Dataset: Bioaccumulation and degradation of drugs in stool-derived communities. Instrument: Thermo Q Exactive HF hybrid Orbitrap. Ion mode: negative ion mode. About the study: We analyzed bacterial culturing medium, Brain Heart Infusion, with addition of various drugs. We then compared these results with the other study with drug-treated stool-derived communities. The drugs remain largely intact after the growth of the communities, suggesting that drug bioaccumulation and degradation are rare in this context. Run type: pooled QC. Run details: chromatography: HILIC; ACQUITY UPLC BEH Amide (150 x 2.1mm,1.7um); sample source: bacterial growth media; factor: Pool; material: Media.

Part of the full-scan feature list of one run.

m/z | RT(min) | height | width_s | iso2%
374.115 | 2.20 | 4.7e5 | 2 | -
116.017 | 2.20 | 4.7e5 | 2 | -
259.130 | 2.20 | 4.5e5 | 3 | -
98.798 | 2.20 | 4.5e5 | 2 | -
360.133 | 2.20 | 4.5e5 | 2 | -
174.839 | 2.20 | 4.4e5 | 3 | -
272.125 | 2.20 | 3.9e5 | 2 | -
602.332 | 2.20 | 3.6e5 | 3 | -
246.098 | 2.20 | 3.5e5 | 3 | -
98.800 | 2.20 | 3.4e5 | 2 | -
214.072 | 2.20 | 3.3e5 | 2 | -
292.096 | 2.20 | 3.2e5 | 2 | -
465.194 | 2.20 | 2.9e5 | 3 | -
359.146 | 2.20 | 2.8e5 | 3 | -
413.205 | 2.20 | 2.7e5 | 4 | -
382.193 | 2.20 | 2.4e5 | 3 | -
293.091 | 2.20 | 2.4e5 | 3 | -
268.088 | 2.20 | 2.2e5 | 3 | -
348.193 | 2.20 | 2.2e5 | 3 | -
451.140 | 2.20 | 2.1e5 | 2 | -
308.102 | 2.20 | 2.1e5 | 4 | -
241.119 | 2.20 | 1.9e5 | 5 | -
462.212 | 2.20 | 1.8e5 | 2 | -
498.257 | 2.20 | 1.8e5 | 3 | -
333.130 | 2.20 | 1.7e5 | 5 | -
261.046 | 2.20 | 1.6e5 | 2 | -
331.022 | 2.20 | 1.5e5 | 2 | -
266.129 | 2.20 | 1.5e5 | 3 | -
197.056 | 2.20 | 1.5e5 | 5 | -
512.273 | 2.20 | 1.3e5 | 3 | -
127.025 | 2.21 | 1.2e6 | 2 | -
302.151 | 2.21 | 1.2e6 | 2 | -
392.106 | 2.21 | 1.1e6 | 3 | 37
155.865 | 2.21 | 9.7e5 | 5 | -
210.931 | 2.21 | 9.6e5 | 2 | -
592.291 | 2.21 | 8.8e5 | 2 | -
177.040 | 2.21 | 8.7e5 | 3 | -
427.220 | 2.21 | 7.7e5 | 2 | -
463.197 | 2.21 | 7.3e5 | 2 | -
338.128 | 2.21 | 6.7e5 | 2 | -
159.845 | 2.21 | 5.7e5 | 2 | -
183.015 | 2.21 | 4.9e5 | 3 | -
230.153 | 2.21 | 4.6e5 | 3 | -
234.044 | 2.21 | 3.9e5 | 3 | -
407.113 | 2.21 | 3.9e5 | 2 | -
227.033 | 2.21 | 3.7e5 | 2 | -
164.875 | 2.21 | 3.6e5 | 3 | -
172.842 | 2.21 | 3.6e5 | 3 | -
269.037 | 2.21 | 3.6e5 | 2 | -
352.128 | 2.21 | 3.5e5 | 2 | -
289.141 | 2.21 | 3.5e5 | 3 | -
320.125 | 2.21 | 3.3e5 | 2 | -
285.146 | 2.21 | 3.2e5 | 2 | -
302.066 | 2.21 | 3.0e5 | 3 | -
168.832 | 2.21 | 2.7e5 | 4 | -
286.912 | 2.21 | 2.6e5 | 2 | -
491.215 | 2.21 | 2.6e5 | 2 | -
435.238 | 2.21 | 2.5e5 | 2 | -
188.092 | 2.21 | 2.4e5 | 4 | -
285.076 | 2.21 | 2.4e5 | 2 | -
469.230 | 2.21 | 2.4e5 | 3 | -
301.070 | 2.21 | 2.4e5 | 3 | -
301.141 | 2.21 | 2.3e5 | 3 | -
185.031 | 2.21 | 2.0e5 | 4 | -
174.040 | 2.21 | 1.9e5 | 3 | -
368.048 | 2.21 | 1.9e5 | 3 | -
83.529 | 2.21 | 1.9e5 | 3 | -
254.151 | 2.21 | 1.8e5 | 2 | -
66.283 | 2.21 | 1.7e5 | 2 | -
83.530 | 2.21 | 1.7e5 | 3 | -
371.230 | 2.21 | 1.6e5 | 4 | -
199.856 | 2.21 | 1.6e5 | 5 | -
551.284 | 2.21 | 1.5e5 | 3 | -
74.535 | 2.21 | 1.4e5 | 3 | -
353.112 | 2.21 | 1.4e5 | 3 | -
302.561 | 2.21 | 1.4e5 | 6 | -
241.083 | 2.21 | 1.2e5 | 5 | -
317.007 | 2.21 | 1.2e5 | 7 | -
74.536 | 2.21 | 1.2e5 | 3 | -
564.260 | 2.22 | 1.3e6 | 3 | 32
96.969 | 2.22 | 1.3e6 | 4 | -
687.421 | 2.22 | 7.3e5 | 3 | -
482.298 | 2.22 | 4.4e5 | 2 | -
185.165 | 2.22 | 4.1e5 | 3 | -
264.099 | 2.22 | 2.9e5 | 3 | -
651.326 | 2.22 | 2.5e5 | 3 | -
172.957 | 2.22 | 2.4e5 | 3 | -
270.146 | 2.22 | 2.2e5 | 2 | -
384.169 | 2.22 | 1.9e5 | 2 | -
213.088 | 2.22 | 1.6e5 | 4 | -
238.926 | 2.22 | 1.5e5 | 3 | -
200.092 | 2.22 | 1.3e5 | 7 | -
336.170 | 2.23 | 1.2e6 | 5 | 36
453.195 | 2.23 | 5.4e5 | 3 | -
140.975 | 2.23 | 4.6e5 | 3 | -
372.144 | 2.23 | 4.5e5 | 3 | -
142.972 | 2.23 | 3.3e5 | 3 | -
261.055 | 2.23 | 2.9e5 | 3 | -
274.141 | 2.23 | 2.6e5 | 3 | -
328.113 | 2.23 | 2.5e5 | 2 | -
